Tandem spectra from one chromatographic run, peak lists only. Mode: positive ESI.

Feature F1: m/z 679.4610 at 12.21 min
mz	679.461	677.435	676.749	663.454	607.400	466.321	429.090	359.029	336.923	275.280	270.985	226.956	158.970	138.134
Relative	100	37	27	28	41	28	36	34	31	27	34	35	28	26

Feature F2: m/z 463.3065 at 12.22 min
mz	463.306	461.358	461.279	461.246	415.293	373.185	327.178	217.127	209.082	177.094	156.141	153.050	139.069	109.103
Relative	100	18	19	33	14	15	13	13	23	14	13	13	13	19

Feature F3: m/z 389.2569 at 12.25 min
mz	389.251	387.237	387.198	332.219	320.188	306.906	285.111	277.142	249.147	181.084	158.102	131.080	123.041	111.049
Relative	100	13	15	12	9	9	9	9	9	9	10	8	9	11

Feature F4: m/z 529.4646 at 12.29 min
mz	527.816	527.453	527.394	526.583	467.184	374.249	360.285	347.310	287.147	235.134	226.950	158.972	147.981	123.041
Relative	74	88	100	98	60	58	54	50	50	75	74	61	59	48

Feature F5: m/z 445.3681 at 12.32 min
mz	445.365	443.339	443.299	438.761	399.241	375.228	360.154	341.174	263.126	235.128	174.941	172.121	158.970	137.095
Relative	100	59	41	39	40	35	34	34	38	39	35	36	34	36

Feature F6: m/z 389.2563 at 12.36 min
mz	389.253	387.237	387.203	332.226	331.155	319.689	317.189	259.137	251.130	237.103	234.049	196.011	181.086	124.049
Relative	100	25	13	10	13	11	11	10	18	11	10	13	12	11

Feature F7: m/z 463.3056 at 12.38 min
mz	463.304	461.364	461.323	461.286	443.344	431.197	403.288	399.321	333.165	329.215	321.247	253.137	199.105	177.057
Relative	100	46	17	37	21	19	25	16	16	23	25	17	20	21

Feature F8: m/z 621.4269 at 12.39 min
mz	619.485	619.470	619.451	619.393	383.239	375.181	282.318	226.953	222.129	216.924	208.067	198.084	158.966	124.041
Relative	58	45	65	85	50	45	65	100	44	57	45	48	48	49

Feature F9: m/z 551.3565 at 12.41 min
mz	551.357	549.646	549.310	548.395	493.558	492.549	483.283	482.531	464.520	283.323	282.314	268.298	255.291	254.279
Relative	100	27	27	22	36	37	26	34	24	26	37	41	24	48

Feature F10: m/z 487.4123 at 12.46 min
mz	485.746	485.382	485.329	429.334	427.367	351.861	335.225	315.193	303.217	277.164	226.950	213.126	195.100	125.109
Relative	45	100	50	54	60	51	45	56	57	46	83	48	75	47

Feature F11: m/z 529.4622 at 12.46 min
mz	527.440	526.598	526.351	461.274	417.377	403.319	387.328	361.226	324.156	319.223	275.130	173.028	128.954	101.057
Relative	100	53	37	49	37	44	37	42	38	39	38	43	37	40

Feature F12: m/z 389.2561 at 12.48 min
mz	389.253	387.292	387.239	387.185	333.308	331.190	277.181	275.180	253.137	251.115	198.117	188.988	144.987	122.101
Relative	100	13	10	11	10	13	14	12	10	11	11	10	14	12

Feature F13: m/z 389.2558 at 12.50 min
mz	387.246	365.301	345.239	317.203	313.129	283.161	237.113	217.093	188.997	178.987	175.079	169.090	161.139	120.089
Relative	100	63	55	59	53	55	86	65	55	56	55	51	57	57

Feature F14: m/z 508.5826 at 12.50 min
mz	508.578	506.339	505.336	493.530	492.544	464.530	419.242	371.161	282.317	258.280	256.261	255.287	254.287	197.096
Relative	100	13	21	10	8	8	8	8	9	7	10	8	10	9

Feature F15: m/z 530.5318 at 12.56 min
mz	528.441	527.334	501.195	469.239	463.325	459.280	424.815	419.393	361.246	322.182	289.215	189.087	158.962	153.052
Relative	85	82	62	87	61	64	62	61	62	70	62	95	100	90

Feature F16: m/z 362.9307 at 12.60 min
mz	361.271	361.229	361.192	361.122	360.370	343.187	303.155	293.260	287.158	263.123	247.128	226.951	207.098	158.964
Relative	100	60	38	18	26	21	19	15	15	26	18	38	15	80

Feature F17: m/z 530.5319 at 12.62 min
mz	530.528	528.550	528.422	527.450	527.352	471.312	443.360	441.370	226.945	181.084	175.076	158.963	132.990	123.042
Relative	100	14	12	14	15	12	14	12	20	10	10	13	12	13

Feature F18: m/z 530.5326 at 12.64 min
mz	530.528	528.449	528.312	527.440	527.401	515.437	443.348	416.244	413.354	343.261	293.186	233.158	226.948	165.094
Relative	100	13	9	15	9	10	13	9	10	9	9	11	15	9

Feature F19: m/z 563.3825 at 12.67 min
mz	561.374	561.355	561.329	561.293	520.584	310.343	291.233	291.158	285.302	284.292	282.317	226.952	216.924	158.965
Relative	19	21	35	13	13	13	14	21	14	30	38	100	19	40

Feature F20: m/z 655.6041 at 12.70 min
mz	655.598	653.578	653.488	653.381	586.567	564.749	541.519	463.226	461.412	297.165	227.952	226.955	163.128	109.103
Relative	74	100	45	27	21	21	21	22	21	20	32	50	20	20

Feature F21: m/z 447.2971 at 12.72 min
mz	447.292	445.352	445.332	445.287	445.243	399.247	350.284	333.210	307.108	290.228	252.766	233.116	178.987	107.964
Relative	100	35	20	13	14	18	12	11	11	11	10	11	12	10

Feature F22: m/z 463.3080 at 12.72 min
mz	463.302	461.363	461.272	447.306	401.341	389.264	371.232	342.708	337.161	333.275	280.085	262.148	190.977	189.082
Relative	100	40	54	19	18	23	19	19	21	19	18	18	18	29

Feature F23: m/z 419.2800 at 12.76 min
mz	419.275	417.337	417.261	401.291	361.231	331.222	321.143	307.213	233.118	191.146	177.086	161.908	137.098	132.108
Relative	100	18	17	18	24	28	18	15	24	14	25	15	14	16

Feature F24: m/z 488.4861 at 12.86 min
mz	488.479	486.369	485.261	469.336	431.239	389.236	387.240	333.287	313.193	249.150	158.963	155.110	139.081	123.046
Relative	63	70	74	63	57	58	57	63	77	62	100	57	67	64

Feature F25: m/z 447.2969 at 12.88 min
mz	447.293	445.348	445.331	445.253	399.237	391.280	387.280	385.221	359.255	337.156	293.305	293.175	259.027	158.967
Relative	100	14	28	18	8	12	12	8	12	10	8	13	8	11

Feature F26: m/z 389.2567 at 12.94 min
mz	389.251	387.234	347.188	333.294	316.789	293.175	291.117	245.064	225.150	225.108	209.081	188.983	178.990	175.110
Relative	100	14	8	8	8	8	9	8	8	8	9	12	8	8

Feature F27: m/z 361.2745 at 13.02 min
mz	361.276	359.201	305.210	305.165	295.104	272.109	271.147	252.058	226.955	225.147	187.111	158.966	157.090	135.117
Relative	29	51	26	55	26	31	29	27	31	28	31	100	35	26

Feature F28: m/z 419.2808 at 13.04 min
mz	417.295	417.241	359.251	307.143	293.132	291.222	285.157	275.129	233.124	221.112	205.123	158.966	137.132	125.096
Relative	62	70	84	51	100	50	48	48	50	63	59	75	51	48

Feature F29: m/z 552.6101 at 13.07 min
mz	550.624	549.384	519.330	509.547	508.541	492.540	413.070	337.203	333.181	270.319	270.286	254.284	234.957	149.104
Relative	79	27	26	34	100	67	33	36	27	28	34	62	28	29

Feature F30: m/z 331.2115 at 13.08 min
mz	331.211	316.204	313.157	278.219	271.147	269.224	260.212	255.161	241.274	193.079	177.126	147.091	121.099	102.064
Relative	100	20	13	14	16	12	15	16	13	18	17	17	14	18

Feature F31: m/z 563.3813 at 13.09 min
mz	563.379	561.446	561.362	561.330	503.389	466.305	427.317	420.882	380.174	319.294	284.292	282.315	226.952	158.964
Relative	61	11	11	16	10	10	11	9	9	9	10	10	100	29

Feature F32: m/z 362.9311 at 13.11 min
mz	361.275	361.231	361.166	347.224	297.100	275.162	273.147	252.090	237.137	227.952	226.952	190.942	158.965	90.978
Relative	25	39	17	10	9	9	9	9	9	13	19	10	100	10

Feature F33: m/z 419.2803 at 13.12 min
mz	417.367	417.301	361.202	359.285	349.238	333.272	293.132	292.198	214.020	193.082	158.961	148.944	135.075	121.068
Relative	56	35	35	40	37	31	39	33	31	33	100	33	45	39

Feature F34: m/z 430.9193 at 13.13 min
mz	429.299	374.238	359.198	346.188	305.141	302.217	248.105	244.980	227.185	226.951	161.023	158.965	99.047	90.977
Relative	9	8	10	10	18	7	8	8	10	36	8	100	8	15

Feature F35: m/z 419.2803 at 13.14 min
mz	417.240	373.122	363.174	353.223	291.243	289.155	287.053	270.126	249.147	228.956	207.101	193.163	183.004	90.978
Relative	91	55	56	51	52	59	57	53	50	49	49	52	64	100

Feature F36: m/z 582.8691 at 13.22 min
mz	581.353	581.069	580.383	401.195	362.922	308.896	303.175	291.161	261.900	242.922	226.953	174.937	158.963	106.947
Relative	54	25	25	24	24	28	30	25	25	100	38	73	67	28

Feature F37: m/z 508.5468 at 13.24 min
mz	508.546	506.299	505.330	466.384	448.249	390.248	347.188	341.173	337.130	306.893	304.892	288.917	226.950	165.074
Relative	100	30	55	31	38	27	29	26	28	63	39	30	81	28

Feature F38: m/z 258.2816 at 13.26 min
mz	251.136	235.928	186.966	179.150	175.073	165.056	164.938	158.926	151.120	140.922	136.922	126.084	109.103	96.929
Relative	33	26	28	28	26	31	31	100	25	66	25	34	24	24

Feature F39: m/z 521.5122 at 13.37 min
mz	519.292	519.253	507.506	499.000	498.478	498.183	493.962	480.486	454.160	451.487	442.482	409.273	381.316	263.093
Relative	41	41	89	41	61	37	41	100	49	52	45	42	38	55

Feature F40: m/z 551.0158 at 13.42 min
mz	515.689	469.117	469.078	439.298	430.837	397.457	366.818	320.120	176.977	170.015	125.064	117.960	115.959	104.105
Relative	37	41	40	45	47	40	46	48	44	37	40	97	100	40

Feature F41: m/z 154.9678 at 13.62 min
mz	153.018	136.902	120.952	116.934	115.962	109.082	97.992	97.958
Relative	27	38	30	42	30	40	35	100

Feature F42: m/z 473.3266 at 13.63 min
mz	405.232	365.194	359.104	350.906	281.866	278.850	273.209	268.134	246.849	202.056	200.089	200.060	199.060	119.066
Relative	70	63	74	56	75	51	68	54	63	100	58	67	67	81

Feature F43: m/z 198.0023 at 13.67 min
mz	176.980	175.978	174.990	163.006	158.967	157.971	156.962	142.018	140.961	138.954	138.927	123.071	122.947	120.949
Relative	83	34	40	38	70	34	100	49	61	38	43	34	45	82

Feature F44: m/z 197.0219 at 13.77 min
mz	174.968	169.079	158.975	156.964	139.960	139.003	138.963	120.953	118.945	113.943	108.959	108.936	106.992	67.960
Relative	100	31	37	58	29	31	53	43	31	26	27	33	26	28

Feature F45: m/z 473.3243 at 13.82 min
mz	473.321	444.910	408.850	388.356	380.834	374.349	371.136	337.211	336.886	300.820	280.862	202.050	201.070	97.107
Relative	100	33	36	33	37	41	34	36	35	43	42	40	33	39

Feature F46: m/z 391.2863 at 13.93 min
mz	350.869	328.882	327.260	304.834	279.123	234.899	234.073	196.951	191.066	176.938	173.995	164.915	149.022	141.852
Relative	18	17	21	17	18	26	23	16	21	18	23	40	100	19

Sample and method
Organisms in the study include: Acropora, Porites
Instrument: maXis
Preparation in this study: Tissue discs extracted in 70% methanol/30% water; Bruker maXis qTOF, water-acetonitrile gradient with 0.1% formic acid, 0.5 ml/min, positive mode data-dependent MS/MS.
Study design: Coral holobionts on remote reef islands were sampled along transects across the interface with competing algae or other corals. Samples A to E run from coral, through the interaction zone, into the competitor. The study tests how self versus non-self interactions change the coral metabolome.
Extract: 70% methanol
Method: maXis qTOF positive mode
Material: coral or algae tissue disc
Setting: Flint island
Transect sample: C
Dataset: Southern Line Islands Coral Interactions metabolome
